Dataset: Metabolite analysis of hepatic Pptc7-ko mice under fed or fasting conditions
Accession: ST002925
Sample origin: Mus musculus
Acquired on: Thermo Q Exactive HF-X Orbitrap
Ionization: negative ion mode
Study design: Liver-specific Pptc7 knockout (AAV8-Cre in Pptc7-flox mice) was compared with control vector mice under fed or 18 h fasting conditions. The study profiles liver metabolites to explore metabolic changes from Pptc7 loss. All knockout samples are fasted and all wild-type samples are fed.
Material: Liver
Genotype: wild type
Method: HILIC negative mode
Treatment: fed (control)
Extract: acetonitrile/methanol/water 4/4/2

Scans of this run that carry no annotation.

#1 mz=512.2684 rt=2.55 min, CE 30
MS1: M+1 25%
412.8246; 60
434.8072; 104
512.2686; 9999

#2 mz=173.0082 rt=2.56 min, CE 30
154.9465; 9999

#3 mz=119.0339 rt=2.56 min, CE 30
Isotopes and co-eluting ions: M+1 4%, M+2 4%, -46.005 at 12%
57.9299; 1278
61.9872; 7237
79.9564; 9999
116.1179; 1383

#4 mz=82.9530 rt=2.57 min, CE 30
66.9581; 378
82.9531; 9999

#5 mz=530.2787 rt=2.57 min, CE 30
78.9559; 441
122.9748; 7699
123.9255; 550
142.8942; 455
164.0803; 447
166.9505; 536
314.8740; 781
346.1597; 541
351.7946; 456
393.8503; 1609
413.8262; 737
460.8050; 531
512.7862; 719
530.2796; 9999

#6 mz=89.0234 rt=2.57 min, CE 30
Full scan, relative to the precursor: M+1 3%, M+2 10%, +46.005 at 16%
53.9000; 79
59.9359; 73
71.0129; 175
85.8893; 94
87.0078; 136
89.0235; 9999

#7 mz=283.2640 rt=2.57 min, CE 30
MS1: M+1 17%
282.9565; 83
283.1104; 181
283.2641; 9999

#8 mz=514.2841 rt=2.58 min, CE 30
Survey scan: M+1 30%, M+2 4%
514.2841; 9999

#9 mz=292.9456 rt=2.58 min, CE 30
232.9243; 1463
274.8808; 9999

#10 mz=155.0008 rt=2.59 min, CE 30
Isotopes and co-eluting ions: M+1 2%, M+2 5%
59.0128; 9999
136.9357; 297

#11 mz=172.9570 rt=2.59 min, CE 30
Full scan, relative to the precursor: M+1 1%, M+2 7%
154.9465; 9999
172.9571; 1400

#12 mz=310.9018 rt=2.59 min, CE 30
232.9246; 202
274.8809; 9999
292.8914; 5546

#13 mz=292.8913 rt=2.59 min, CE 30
232.9244; 1610
274.8808; 9999
292.8914; 2317

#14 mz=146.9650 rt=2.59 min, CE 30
57.9745; 234
61.9872; 9999
85.8902; 267
98.0451; 247

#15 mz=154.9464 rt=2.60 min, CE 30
59.0127; 9999
136.9358; 236
154.9465; 3674

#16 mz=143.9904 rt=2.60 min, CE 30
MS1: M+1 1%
57.0793; 608
61.9873; 9999
64.9219; 581

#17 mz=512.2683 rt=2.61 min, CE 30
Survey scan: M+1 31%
412.8247; 62
434.8065; 101
512.2686; 9999

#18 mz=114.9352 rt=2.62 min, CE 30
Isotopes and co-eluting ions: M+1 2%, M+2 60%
71.0491; 81
72.0080; 109
114.9353; 9999

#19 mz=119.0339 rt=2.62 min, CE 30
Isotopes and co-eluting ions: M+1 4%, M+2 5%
59.0127; 2523
61.9872; 5364
79.9563; 9999

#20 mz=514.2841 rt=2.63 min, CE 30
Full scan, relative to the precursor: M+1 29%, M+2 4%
513.5247; 68
514.2840; 9999

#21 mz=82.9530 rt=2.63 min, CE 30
66.9581; 354
82.9530; 9999

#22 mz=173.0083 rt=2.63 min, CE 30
154.9464; 9999

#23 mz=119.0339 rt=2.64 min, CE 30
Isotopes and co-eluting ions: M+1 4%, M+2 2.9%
61.9873; 2541
64.0552; 925
79.9563; 9999
81.0655; 1018

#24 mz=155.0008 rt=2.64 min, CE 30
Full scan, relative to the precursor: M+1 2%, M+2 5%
59.0127; 9999
136.9359; 325

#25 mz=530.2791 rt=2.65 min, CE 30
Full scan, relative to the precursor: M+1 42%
65.8841; 343
117.0658; 350
122.9747; 4140
166.1615; 306
177.0485; 340
185.9004; 303
229.7892; 350
265.0107; 283
314.8733; 392
393.8484; 413
413.8225; 427
512.7842; 586
530.2789; 9999

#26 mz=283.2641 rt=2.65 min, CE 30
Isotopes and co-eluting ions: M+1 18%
282.9550; 73
283.1104; 191
283.2640; 9999

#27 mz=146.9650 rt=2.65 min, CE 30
57.9745; 273
61.9873; 9999
67.9316; 205

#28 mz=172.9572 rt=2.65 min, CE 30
154.9465; 9999
172.9572; 1417

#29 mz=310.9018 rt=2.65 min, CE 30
232.9242; 204
274.8808; 9999
292.8914; 5829

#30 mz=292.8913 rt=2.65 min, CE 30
232.9242; 1376
274.8806; 9999
292.8912; 2356

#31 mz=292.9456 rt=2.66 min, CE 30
232.9243; 1493
274.8807; 9999

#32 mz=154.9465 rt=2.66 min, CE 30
58.9834; 248
59.0128; 9999
136.9358; 235
154.9465; 3459

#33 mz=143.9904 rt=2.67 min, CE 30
52.0761; 724
61.9872; 9999
66.0418; 750
67.9863; 647
72.9717; 619
101.0856; 697
121.1068; 806

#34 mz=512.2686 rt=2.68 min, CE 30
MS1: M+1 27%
434.8066; 102
512.2684; 9999

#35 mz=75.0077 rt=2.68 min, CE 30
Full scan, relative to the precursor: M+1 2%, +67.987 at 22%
68.3929; 149
72.9920; 226
75.0077; 9999

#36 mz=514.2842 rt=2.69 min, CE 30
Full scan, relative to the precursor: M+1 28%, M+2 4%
513.5263; 68
514.2843; 9999

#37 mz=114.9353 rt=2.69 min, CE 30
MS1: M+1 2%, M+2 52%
71.0491; 65
72.0080; 63
114.9353; 9999

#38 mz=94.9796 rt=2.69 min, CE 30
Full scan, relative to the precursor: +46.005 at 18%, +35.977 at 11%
76.9690; 9999
79.9564; 784
94.9797; 7319

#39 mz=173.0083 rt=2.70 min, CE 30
154.9465; 9999

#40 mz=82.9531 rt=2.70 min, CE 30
66.9581; 344
82.9531; 9999
